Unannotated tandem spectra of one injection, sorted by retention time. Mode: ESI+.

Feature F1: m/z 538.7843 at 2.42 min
112.086; 0.111 | 165.062; 0.130 | 175.112; 0.108 | 270.961; 0.123 | 305.158; 0.226 | 402.207; 0.130
479.117; 0.123 | 508.273; 0.111 | 536.293; 0.154 | 538.784; 1.000

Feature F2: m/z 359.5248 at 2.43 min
86.059; 0.248 | 120.081; 1.000 | 171.076; 0.189 | 210.122; 0.658 | 211.127; 0.161 | 217.133; 0.119
254.160; 0.140 | 307.158; 0.183 | 322.189; 0.412 | 329.667; 0.138

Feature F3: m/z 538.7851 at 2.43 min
137.075; 0.124 | 175.121; 0.209 | 315.068; 0.103 | 360.940; 0.124 | 471.017; 0.093 | 512.745; 0.090
524.987; 0.103 | 530.278; 0.148 | 532.574; 0.132 | 538.787; 1.000

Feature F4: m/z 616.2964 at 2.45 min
136.073; 0.389 | 159.075; 0.611 | 274.932; 0.416 | 289.942; 0.832 | 413.977; 0.469 | 455.989; 0.398
475.995; 0.416 | 540.015; 0.867 | 608.839; 0.575 | 616.296; 1.000

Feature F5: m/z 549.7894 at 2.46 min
110.071; 0.107 | 159.089; 0.044 | 200.088; 0.034 | 296.151; 0.124 | 297.158; 0.066 | 324.145; 0.058
403.165; 0.043 | 430.899; 0.038 | 538.403; 0.043 | 549.785; 1.000

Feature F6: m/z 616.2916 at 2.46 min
204.977; 0.566 | 290.925; 0.879 | 351.954; 0.650 | 415.972; 0.614 | 455.985; 0.892 | 525.960; 0.711
526.847; 0.482 | 540.006; 1.000 | 543.874; 0.663 | 611.293; 0.566

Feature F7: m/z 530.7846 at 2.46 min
238.134; 0.040 | 257.318; 0.040 | 316.989; 0.034 | 402.212; 0.038 | 453.315; 0.033 | 506.275; 0.033
510.304; 0.041 | 522.279; 0.069 | 522.779; 0.060 | 530.789; 1.000

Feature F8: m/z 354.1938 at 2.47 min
120.080; 1.000 | 157.109; 0.103 | 162.111; 0.113 | 175.117; 0.352 | 195.110; 0.237 | 210.123; 0.369
254.163; 0.157 | 293.013; 0.130 | 322.182; 0.238 | 348.192; 0.330

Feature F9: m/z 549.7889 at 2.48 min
110.071; 0.069 | 138.063; 0.073 | 159.091; 0.047 | 173.129; 0.045 | 324.145; 0.065 | 366.845; 0.050
384.238; 0.047 | 455.224; 0.048 | 507.767; 0.076 | 549.788; 1.000

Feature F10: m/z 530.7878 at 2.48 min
157.107; 0.032 | 175.116; 0.038 | 196.107; 0.024 | 252.130; 0.027 | 288.918; 0.026 | 402.210; 0.033
447.498; 0.025 | 453.236; 0.041 | 522.265; 0.089 | 530.788; 1.000

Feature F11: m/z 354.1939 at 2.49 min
120.080; 1.000 | 162.112; 0.136 | 175.120; 0.241 | 195.111; 0.159 | 210.124; 0.403 | 237.127; 0.140
254.150; 0.125 | 305.163; 0.170 | 322.188; 0.198 | 348.189; 0.239

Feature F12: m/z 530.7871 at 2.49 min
157.091; 0.060 | 157.109; 0.079 | 209.140; 0.112 | 217.078; 0.046 | 252.132; 0.050 | 312.663; 0.041
522.778; 0.061 | 523.281; 0.047 | 527.312; 0.040 | 530.787; 1.000

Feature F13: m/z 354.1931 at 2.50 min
120.080; 1.000 | 121.079; 0.165 | 175.118; 0.433 | 195.111; 0.194 | 210.122; 0.607 | 254.159; 0.284
312.666; 0.159 | 321.671; 0.214 | 322.185; 0.168 | 323.190; 0.166

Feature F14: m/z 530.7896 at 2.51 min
126.024; 0.071 | 175.116; 0.094 | 358.878; 0.075 | 386.802; 0.079 | 392.217; 0.077 | 409.704; 0.073
443.724; 0.093 | 452.746; 0.118 | 467.259; 0.085 | 530.790; 1.000

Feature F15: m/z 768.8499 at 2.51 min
187.069; 0.124 | 313.118; 0.121 | 442.155; 0.127 | 445.247; 0.165 | 574.300; 0.206 | 645.329; 0.488
758.424; 0.268 | 759.428; 0.139 | 760.348; 0.123 | 768.852; 1.000

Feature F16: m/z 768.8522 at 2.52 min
187.069; 0.093 | 313.118; 0.070 | 331.124; 0.059 | 445.249; 0.078 | 460.159; 0.070 | 574.295; 0.061
645.337; 0.183 | 758.415; 0.138 | 759.850; 0.158 | 768.852; 1.000

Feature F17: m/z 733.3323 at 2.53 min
136.074; 0.206 | 182.080; 0.300 | 239.104; 0.147 | 574.294; 0.170 | 632.800; 0.087 | 645.338; 0.193
646.346; 0.113 | 689.685; 0.083 | 690.246; 0.083 | 733.332; 1.000

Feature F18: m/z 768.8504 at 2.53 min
187.072; 0.190 | 442.157; 0.170 | 574.303; 0.136 | 632.324; 0.116 | 645.334; 0.228 | 675.824; 0.130
721.202; 0.109 | 749.111; 0.125 | 765.880; 0.112 | 768.851; 1.000

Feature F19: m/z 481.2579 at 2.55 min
86.098; 0.097 | 144.990; 0.053 | 167.043; 0.075 | 298.815; 0.060 | 304.964; 0.085 | 361.872; 0.097
381.441; 0.077 | 424.924; 0.075 | 437.027; 0.060 | 481.263; 1.000

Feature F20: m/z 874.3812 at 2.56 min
83.021; 0.142 | 110.072; 0.103 | 245.072; 0.106 | 259.088; 0.147 | 413.238; 0.114 | 440.145; 0.121
473.895; 0.109 | 644.008; 0.230 | 711.365; 0.217 | 874.373; 1.000

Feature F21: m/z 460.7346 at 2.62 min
120.081; 0.101 | 263.101; 0.107 | 263.136; 1.000 | 264.141; 0.465 | 284.878; 0.093 | 330.176; 0.141
350.173; 0.186 | 378.700; 0.160 | 451.740; 0.105 | 460.735; 0.353

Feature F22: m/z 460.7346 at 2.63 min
185.096; 0.136 | 263.138; 1.000 | 264.139; 0.350 | 307.173; 0.071 | 320.661; 0.103 | 321.175; 0.088
351.184; 0.118 | 378.192; 0.090 | 378.696; 0.146 | 452.227; 0.178

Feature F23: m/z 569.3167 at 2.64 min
140.070; 0.092 | 244.963; 0.097 | 289.939; 0.103 | 292.991; 0.100 | 309.938; 0.123 | 390.986; 0.097
540.253; 0.126 | 543.121; 0.097 | 543.312; 0.129 | 569.310; 1.000

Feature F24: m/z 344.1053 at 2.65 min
138.091; 0.027 | 271.104; 0.016 | 284.097; 0.016 | 285.117; 0.023 | 298.108; 0.018 | 311.073; 0.038
311.121; 0.043 | 313.147; 0.025 | 329.088; 0.019 | 344.105; 1.000

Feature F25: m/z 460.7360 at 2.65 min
83.021; 0.110 | 263.138; 1.000 | 264.153; 0.104 | 350.165; 0.154 | 363.226; 0.107 | 378.185; 0.119
378.698; 0.119 | 421.003; 0.110 | 424.232; 0.214 | 425.243; 0.231

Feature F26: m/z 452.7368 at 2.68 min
120.082; 0.085 | 254.161; 0.064 | 263.138; 1.000 | 264.141; 0.143 | 321.673; 0.073 | 350.173; 0.098
351.175; 0.061 | 370.196; 0.087 | 443.730; 0.106 | 452.735; 0.219

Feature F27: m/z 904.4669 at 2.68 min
80.946; 0.060 | 142.024; 0.057 | 365.194; 0.059 | 512.340; 0.069 | 651.536; 0.082 | 666.834; 0.062
732.648; 0.060 | 748.372; 0.083 | 749.348; 0.068 | 904.468; 1.000

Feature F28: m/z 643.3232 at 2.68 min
173.090; 0.527 | 173.128; 0.582 | 201.124; 1.000 | 323.183; 0.446 | 450.961; 0.382 | 492.806; 0.400
576.971; 0.500 | 593.302; 0.373 | 622.027; 0.436 | 643.331; 0.473

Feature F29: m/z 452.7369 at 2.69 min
254.162; 0.085 | 263.138; 1.000 | 264.139; 0.172 | 321.674; 0.063 | 350.170; 0.113 | 361.194; 0.124
370.192; 0.159 | 370.699; 0.110 | 443.730; 0.080 | 452.735; 0.162

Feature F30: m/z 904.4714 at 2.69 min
158.955; 0.085 | 197.040; 0.080 | 204.076; 0.080 | 492.293; 0.093 | 519.352; 0.122 | 666.963; 0.088
698.066; 0.095 | 792.038; 0.105 | 856.837; 0.085 | 904.472; 1.000

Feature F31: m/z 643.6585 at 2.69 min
83.016; 0.678 | 135.000; 0.542 | 140.065; 0.644 | 173.129; 0.610 | 201.124; 1.000 | 344.847; 0.627
401.213; 0.576 | 460.926; 0.576 | 567.299; 0.559 | 570.982; 0.678

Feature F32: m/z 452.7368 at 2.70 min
263.138; 1.000 | 264.142; 0.259 | 316.176; 0.064 | 321.674; 0.128 | 350.176; 0.100 | 361.193; 0.145
370.197; 0.146 | 430.227; 0.062 | 443.726; 0.062 | 452.736; 0.265

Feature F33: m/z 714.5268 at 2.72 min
90.976; 0.299 | 180.082; 0.289 | 263.136; 1.000 | 527.742; 0.284 | 626.122; 0.273 | 644.015; 0.284
678.681; 0.279 | 679.691; 0.284 | 698.971; 0.315 | 714.525; 0.598

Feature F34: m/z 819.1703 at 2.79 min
263.141; 0.503 | 265.151; 0.281 | 336.178; 0.248 | 343.989; 0.275 | 350.150; 0.314 | 803.183; 0.261
809.404; 0.340 | 815.173; 0.268 | 815.941; 0.301 | 819.164; 1.000

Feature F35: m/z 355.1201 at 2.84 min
149.073; 0.121 | 279.132; 0.098 | 281.112; 0.114 | 282.118; 0.339 | 296.140; 0.239 | 297.144; 0.549
311.751; 0.109 | 329.409; 0.116 | 347.037; 0.103 | 355.118; 1.000

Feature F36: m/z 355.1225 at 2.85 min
149.072; 0.123 | 220.034; 0.079 | 267.124; 0.092 | 281.110; 0.107 | 282.124; 0.652 | 283.118; 0.077
284.970; 0.083 | 297.147; 0.639 | 298.149; 0.094 | 355.121; 1.000

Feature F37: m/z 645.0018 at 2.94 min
83.022; 0.252 | 173.124; 0.222 | 293.255; 0.437 | 410.788; 0.259 | 451.141; 0.230 | 462.904; 0.222
582.901; 0.237 | 597.204; 0.341 | 600.236; 0.244 | 645.011; 1.000

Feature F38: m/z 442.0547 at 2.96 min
151.100; 0.107 | 182.064; 1.000 | 183.065; 0.073 | 227.112; 0.055 | 282.125; 0.128 | 297.143; 0.088
355.092; 0.059 | 362.099; 0.207 | 363.101; 0.103 | 365.099; 0.051

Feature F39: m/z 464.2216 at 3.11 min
169.100; 0.111 | 182.995; 0.090 | 210.125; 0.097 | 252.876; 0.083 | 297.121; 0.139 | 298.123; 0.141
363.008; 0.111 | 420.021; 0.083 | 430.994; 0.083 | 464.215; 1.000

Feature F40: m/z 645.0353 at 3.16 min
76.039; 0.780 | 348.737; 0.829 | 350.961; 0.780 | 373.279; 0.829 | 431.309; 0.732 | 465.896; 0.878
482.801; 0.829 | 487.038; 1.000 | 607.262; 0.805 | 643.209; 0.829

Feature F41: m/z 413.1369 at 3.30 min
142.937; 1.000 | 144.090; 0.090 | 207.097; 0.100 | 230.885; 0.093 | 240.907; 0.093 | 271.210; 0.093
284.846; 0.119 | 290.699; 0.203 | 301.158; 0.122 | 313.941; 0.096

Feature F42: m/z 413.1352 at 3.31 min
142.939; 1.000 | 143.013; 0.162 | 201.076; 0.166 | 235.949; 0.119 | 254.196; 0.119 | 258.103; 0.113
371.040; 0.113 | 384.181; 0.096 | 410.969; 0.106 | 411.318; 0.096

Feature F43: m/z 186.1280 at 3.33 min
79.020; 0.088 | 95.016; 0.095 | 127.092; 0.339 | 145.103; 0.173 | 145.930; 0.070 | 151.030; 0.101
163.007; 0.168 | 163.114; 1.000 | 181.129; 0.073 | 186.127; 0.136

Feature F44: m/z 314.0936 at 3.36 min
129.002; 0.104 | 136.078; 0.090 | 151.072; 0.079 | 210.932; 0.088 | 213.004; 0.088 | 238.003; 0.085
255.115; 0.240 | 257.111; 0.107 | 289.058; 0.073 | 314.093; 1.000

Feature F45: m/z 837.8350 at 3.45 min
187.143; 0.607 | 215.138; 0.595 | 245.123; 0.276 | 257.126; 0.208 | 277.116; 0.219 | 328.223; 0.236
343.211; 1.000 | 344.206; 0.265 | 810.924; 0.157 | 837.847; 0.251

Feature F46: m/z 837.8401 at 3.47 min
187.144; 0.259 | 215.136; 0.125 | 229.127; 0.110 | 328.227; 0.121 | 343.208; 1.000 | 344.206; 0.125
575.356; 0.095 | 588.329; 0.095 | 703.404; 0.125 | 782.645; 0.119

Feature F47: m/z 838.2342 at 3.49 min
187.138; 0.251 | 215.137; 0.227 | 278.119; 0.105 | 328.223; 0.224 | 329.224; 0.116 | 343.207; 1.000
344.213; 0.372 | 376.189; 0.110 | 788.917; 0.112 | 838.237; 0.256

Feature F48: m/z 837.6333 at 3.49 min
215.136; 0.466 | 245.129; 0.327 | 343.209; 1.000 | 344.204; 0.210 | 358.212; 0.168 | 376.188; 0.250
591.312; 0.170 | 732.369; 0.170 | 772.338; 0.193 | 807.095; 0.176

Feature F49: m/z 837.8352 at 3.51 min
187.145; 0.267 | 201.126; 0.103 | 215.138; 0.294 | 216.140; 0.103 | 228.135; 0.107 | 328.231; 0.155
339.160; 0.130 | 343.205; 1.000 | 344.219; 0.103 | 706.389; 0.121

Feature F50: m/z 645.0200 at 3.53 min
219.951; 0.460 | 283.108; 0.391 | 471.306; 0.379 | 480.927; 0.356 | 528.800; 0.425 | 542.760; 0.379
552.973; 0.356 | 578.886; 0.368 | 592.358; 0.483 | 645.015; 1.000

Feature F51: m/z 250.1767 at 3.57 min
80.947; 0.135 | 82.895; 0.049 | 126.969; 0.067 | 191.180; 0.067 | 192.923; 0.053 | 215.252; 0.082
224.965; 0.072 | 230.099; 0.078 | 232.070; 0.067 | 250.175; 1.000

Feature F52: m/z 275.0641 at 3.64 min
83.079; 0.019 | 92.125; 0.007 | 219.185; 0.014 | 275.065; 1.000

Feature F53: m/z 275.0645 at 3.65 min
151.144; 0.017 | 162.160; 0.014 | 181.126; 0.029 | 184.001; 0.019 | 189.049; 0.016 | 197.148; 0.012
199.183; 0.018 | 275.065; 1.000

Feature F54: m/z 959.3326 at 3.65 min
269.046; 0.023 | 287.054; 0.034 | 499.143; 0.382 | 500.149; 0.092 | 501.145; 0.044 | 517.153; 1.000
518.156; 0.307 | 519.162; 0.067 | 729.237; 0.134 | 730.242; 0.073

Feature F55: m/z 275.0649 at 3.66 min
80.944; 0.085 | 86.106; 0.049 | 123.119; 0.053 | 142.882; 0.075 | 203.153; 0.038 | 219.101; 0.051
255.761; 0.038 | 256.263; 0.384 | 266.948; 0.049 | 275.064; 1.000

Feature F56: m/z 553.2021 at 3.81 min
221.003; 0.263 | 331.040; 0.108 | 377.171; 0.392 | 378.173; 0.169 | 411.944; 0.122 | 456.893; 0.142
460.818; 0.118 | 509.076; 0.115 | 512.346; 0.122 | 553.204; 1.000

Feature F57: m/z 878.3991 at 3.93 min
82.029; 0.080 | 139.058; 0.069 | 209.138; 0.113 | 308.124; 1.000 | 309.133; 0.203 | 326.136; 0.141
360.794; 0.076 | 565.790; 0.082 | 593.256; 0.130 | 854.615; 0.167

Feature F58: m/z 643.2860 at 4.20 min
176.990; 0.200 | 216.991; 0.118 | 283.016; 0.340 | 294.827; 0.078 | 333.202; 0.093 | 463.213; 0.196
542.857; 0.076 | 558.647; 0.085 | 588.157; 0.080 | 643.283; 1.000

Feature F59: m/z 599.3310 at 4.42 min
216.927; 0.074 | 265.251; 0.103 | 269.034; 0.120 | 278.893; 0.083 | 339.240; 0.078 | 339.287; 1.000
340.298; 0.105 | 539.108; 0.088 | 565.312; 0.083 | 581.308; 0.081

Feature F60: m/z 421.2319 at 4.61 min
152.981; 0.440 | 256.909; 0.427 | 259.134; 0.453 | 311.154; 0.520 | 321.138; 0.840 | 347.281; 0.440
375.294; 0.453 | 377.202; 0.546 | 383.213; 1.000 | 419.187; 0.467

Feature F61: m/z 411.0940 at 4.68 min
86.096; 0.091 | 95.088; 0.106 | 284.839; 0.048 | 291.197; 0.066 | 333.276; 0.137 | 353.264; 0.086
375.290; 0.073 | 399.182; 0.058 | 408.978; 0.180 | 411.092; 1.000

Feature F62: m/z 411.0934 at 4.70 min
80.947; 0.070 | 98.985; 0.183 | 224.034; 0.097 | 310.901; 0.089 | 313.268; 0.223 | 327.187; 0.067
343.189; 0.105 | 377.307; 0.081 | 393.234; 0.097 | 411.093; 1.000

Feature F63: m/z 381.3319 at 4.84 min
80.948; 0.707 | 99.081; 0.320 | 119.050; 0.333 | 197.019; 0.320 | 241.871; 0.360 | 321.244; 0.333
343.220; 1.000 | 345.229; 0.654 | 359.220; 0.427 | 364.900; 0.480

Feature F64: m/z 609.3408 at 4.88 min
296.185; 0.081 | 373.341; 0.086 | 422.737; 0.108 | 425.313; 0.078 | 486.323; 0.078 | 551.340; 0.105
570.329; 0.091 | 573.382; 0.088 | 607.321; 0.086 | 609.342; 1.000

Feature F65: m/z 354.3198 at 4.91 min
105.069; 0.116 | 111.122; 0.156 | 113.078; 0.125 | 114.934; 0.165 | 117.073; 0.275 | 127.085; 0.122
313.289; 0.395 | 331.302; 1.000 | 337.243; 0.116 | 349.318; 0.150

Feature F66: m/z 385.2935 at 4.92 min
80.949; 0.122 | 297.005; 0.084 | 301.225; 0.109 | 315.162; 0.113 | 324.323; 0.106 | 331.302; 0.096
344.224; 0.132 | 345.233; 0.100 | 383.263; 0.135 | 385.295; 1.000

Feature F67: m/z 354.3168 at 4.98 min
77.004; 0.111 | 113.075; 0.091 | 131.092; 0.113 | 265.256; 0.087 | 295.280; 0.096 | 307.759; 0.077
313.290; 0.313 | 331.302; 1.000 | 332.302; 0.136 | 354.316; 0.364

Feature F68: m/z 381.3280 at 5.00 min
107.046; 0.065 | 168.998; 0.067 | 226.912; 0.065 | 245.148; 0.085 | 330.352; 0.094 | 332.948; 0.067
343.213; 0.053 | 347.282; 0.053 | 367.064; 0.065 | 381.331; 1.000

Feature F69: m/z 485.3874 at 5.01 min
80.946; 0.625 | 155.141; 0.602 | 291.224; 0.784 | 299.258; 0.466 | 330.247; 0.455 | 431.347; 0.602
447.338; 0.432 | 449.359; 0.682 | 467.376; 1.000 | 482.361; 0.705

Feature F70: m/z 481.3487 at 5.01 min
311.223; 0.064 | 339.248; 0.275 | 340.247; 0.076 | 405.339; 0.064 | 423.341; 0.068 | 438.000; 0.061
449.365; 0.093 | 465.366; 0.066 | 479.338; 0.208 | 481.350; 1.000

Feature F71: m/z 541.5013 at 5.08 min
128.951; 0.047 | 153.050; 0.050 | 223.135; 0.071 | 273.173; 0.105 | 317.183; 0.048 | 345.283; 0.048
523.481; 0.111 | 524.315; 0.072 | 539.429; 0.058 | 541.503; 1.000

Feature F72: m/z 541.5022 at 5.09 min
113.077; 0.098 | 113.096; 0.083 | 123.082; 0.096 | 232.831; 0.098 | 273.167; 0.093 | 317.187; 0.100
485.098; 0.152 | 507.316; 0.147 | 539.343; 0.098 | 541.502; 1.000

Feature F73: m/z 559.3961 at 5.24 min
335.255; 0.067 | 339.251; 0.173 | 399.165; 0.067 | 402.169; 0.071 | 419.192; 0.069 | 461.375; 0.062
479.322; 0.062 | 556.515; 0.062 | 557.382; 0.331 | 559.397; 1.000

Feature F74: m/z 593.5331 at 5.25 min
151.143; 0.092 | 163.146; 0.107 | 279.232; 0.211 | 323.240; 0.112 | 351.143; 0.074 | 393.201; 0.086
403.270; 0.077 | 575.517; 0.147 | 576.528; 0.186 | 593.533; 1.000

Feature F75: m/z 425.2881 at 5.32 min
201.152; 0.051 | 210.822; 0.048 | 310.077; 0.055 | 313.257; 0.081 | 338.212; 0.061 | 387.329; 0.069
388.328; 0.084 | 405.331; 0.056 | 423.208; 0.050 | 425.287; 1.000

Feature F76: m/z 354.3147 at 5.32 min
75.025; 0.204 | 99.065; 0.261 | 129.076; 0.249 | 147.082; 0.213 | 313.294; 0.598 | 315.288; 0.213
331.306; 1.000 | 332.309; 0.363 | 349.326; 0.189 | 354.318; 0.490

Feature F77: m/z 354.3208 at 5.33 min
77.005; 0.207 | 83.083; 0.128 | 99.067; 0.090 | 113.077; 0.132 | 177.134; 0.119 | 295.277; 0.205
296.288; 0.132 | 313.294; 0.286 | 331.303; 1.000 | 354.317; 0.203

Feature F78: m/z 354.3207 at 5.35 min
127.092; 0.111 | 131.087; 0.195 | 147.082; 0.208 | 191.142; 0.111 | 295.280; 0.218 | 313.292; 0.387
314.290; 0.139 | 331.299; 1.000 | 332.312; 0.182 | 354.318; 0.101

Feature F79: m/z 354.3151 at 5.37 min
77.007; 0.251 | 95.015; 0.228 | 131.085; 0.304 | 141.163; 0.151 | 147.085; 0.153 | 295.283; 0.402
313.295; 0.413 | 314.298; 0.339 | 331.301; 1.000 | 332.305; 0.632

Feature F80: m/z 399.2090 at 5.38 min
153.132; 0.096 | 159.964; 0.079 | 203.140; 0.093 | 225.148; 0.079 | 330.284; 0.103 | 343.205; 0.111
356.998; 0.074 | 380.315; 0.103 | 397.187; 0.071 | 399.213; 1.000

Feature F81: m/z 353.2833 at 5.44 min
117.072; 0.051 | 129.074; 0.045 | 147.081; 0.046 | 153.172; 0.047 | 285.012; 0.045 | 313.293; 0.170
331.299; 0.237 | 332.312; 0.117 | 337.303; 0.049 | 353.281; 1.000

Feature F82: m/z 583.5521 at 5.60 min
240.103; 0.086 | 331.302; 0.146 | 349.124; 0.101 | 361.231; 0.277 | 362.231; 0.094 | 551.385; 0.109
580.382; 0.202 | 581.348; 0.152 | 581.427; 0.099 | 583.549; 1.000

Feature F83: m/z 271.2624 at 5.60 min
89.062; 0.130 | 95.087; 0.124 | 97.103; 0.089 | 135.106; 0.105 | 153.126; 0.089 | 168.980; 0.127
178.964; 0.098 | 190.117; 0.121 | 256.268; 0.092 | 271.266; 1.000

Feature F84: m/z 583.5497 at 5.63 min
119.087; 0.709 | 151.144; 0.764 | 299.145; 0.819 | 335.213; 0.636 | 361.232; 0.727 | 418.331; 0.618
521.312; 0.709 | 547.300; 0.673 | 561.351; 0.891 | 580.234; 1.000

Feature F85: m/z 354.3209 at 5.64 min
113.076; 0.145 | 131.088; 0.137 | 147.083; 0.225 | 295.281; 0.193 | 313.295; 0.295 | 314.292; 0.185
331.303; 1.000 | 332.311; 0.179 | 349.313; 0.177 | 354.320; 0.358

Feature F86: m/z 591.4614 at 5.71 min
119.082; 0.167 | 277.216; 0.155 | 279.233; 0.211 | 391.343; 0.201 | 559.474; 0.161 | 575.473; 0.169
577.483; 0.295 | 588.547; 0.280 | 589.436; 0.205 | 591.455; 1.000

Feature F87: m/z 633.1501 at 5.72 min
223.061; 0.049 | 225.058; 0.087 | 319.213; 0.039 | 339.254; 0.035 | 355.074; 0.084 | 357.067; 0.072
372.100; 0.047 | 373.107; 0.042 | 631.463; 0.046 | 633.149; 1.000

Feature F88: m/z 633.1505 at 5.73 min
223.061; 0.031 | 225.057; 0.020 | 355.068; 0.021 | 356.068; 0.024 | 357.067; 0.048 | 371.103; 0.060
372.103; 0.044 | 373.098; 0.068 | 374.095; 0.025 | 633.151; 1.000

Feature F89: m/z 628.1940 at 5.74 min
207.034; 0.132 | 223.061; 0.501 | 281.051; 0.298 | 297.084; 0.250 | 299.066; 0.197 | 355.068; 1.000
356.067; 0.267 | 371.099; 0.983 | 372.100; 0.457 | 373.095; 0.281

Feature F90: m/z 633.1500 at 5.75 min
223.063; 0.083 | 329.237; 0.053 | 353.293; 0.114 | 371.097; 0.129 | 372.102; 0.056 | 373.103; 0.097
431.088; 0.055 | 631.433; 0.116 | 631.466; 0.098 | 633.150; 1.000

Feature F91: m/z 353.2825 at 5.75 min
99.062; 0.040 | 125.022; 0.042 | 197.228; 0.046 | 237.204; 0.045 | 285.007; 0.049 | 304.869; 0.050
313.290; 0.063 | 331.299; 0.144 | 332.308; 0.064 | 353.279; 1.000

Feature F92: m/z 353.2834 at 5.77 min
82.004; 0.041 | 111.063; 0.025 | 135.075; 0.025 | 197.081; 0.026 | 231.210; 0.039 | 257.227; 0.032
297.219; 0.026 | 331.305; 0.099 | 338.344; 0.028 | 353.282; 1.000

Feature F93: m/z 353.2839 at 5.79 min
131.089; 0.021 | 179.103; 0.017 | 181.078; 0.020 | 197.180; 0.025 | 230.145; 0.026 | 277.098; 0.016
331.304; 0.127 | 349.319; 0.017 | 351.222; 0.022 | 353.281; 1.000

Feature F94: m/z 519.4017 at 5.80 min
237.143; 0.063 | 239.161; 1.000 | 240.164; 0.139 | 257.167; 0.028 | 303.229; 0.163 | 304.235; 0.054
321.240; 0.035 | 377.261; 0.024 | 517.393; 0.050 | 519.404; 0.836

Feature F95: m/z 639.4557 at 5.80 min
166.019; 0.057 | 218.084; 0.057 | 266.070; 0.051 | 359.214; 0.084 | 360.218; 0.131 | 361.235; 0.116
425.135; 0.050 | 637.134; 0.051 | 637.444; 0.197 | 639.456; 1.000

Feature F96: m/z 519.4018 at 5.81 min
237.143; 0.037 | 239.162; 1.000 | 240.163; 0.106 | 257.182; 0.022 | 303.224; 0.113 | 304.231; 0.025
503.404; 0.022 | 505.427; 0.016 | 517.388; 0.057 | 519.402; 0.848

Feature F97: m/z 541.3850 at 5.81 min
139.038; 0.212 | 207.169; 0.335 | 245.151; 0.350 | 256.262; 0.428 | 257.266; 0.197 | 261.144; 1.000
283.279; 0.305 | 301.310; 0.212 | 319.215; 0.286 | 538.342; 0.222

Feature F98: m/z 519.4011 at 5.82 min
237.143; 0.049 | 239.161; 0.841 | 240.164; 0.099 | 257.179; 0.031 | 303.227; 0.213 | 304.243; 0.035
501.397; 0.030 | 505.404; 0.025 | 517.378; 0.048 | 519.401; 1.000

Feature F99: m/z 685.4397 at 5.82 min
140.070; 0.149 | 353.285; 1.000 | 354.285; 0.219 | 359.043; 0.097 | 519.401; 0.109 | 643.179; 0.202
651.215; 0.107 | 651.411; 0.104 | 682.225; 0.124 | 683.428; 0.192

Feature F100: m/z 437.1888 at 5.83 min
162.993; 0.098 | 173.134; 0.107 | 180.993; 0.111 | 213.012; 0.117 | 322.156; 0.114 | 345.203; 0.117
353.200; 0.166 | 388.369; 0.101 | 417.347; 0.111 | 437.194; 1.000

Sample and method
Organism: Homo sapiens
Mass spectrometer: maXis
Preparation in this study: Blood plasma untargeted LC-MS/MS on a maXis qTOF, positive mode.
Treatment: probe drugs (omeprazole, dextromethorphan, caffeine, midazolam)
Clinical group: before antibiotics
Material: blood plasma
Method: LC-MS/MS positive mode maXis
Time: 060 min after dosing
Data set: INN - Drug Metabolism Blood
Repository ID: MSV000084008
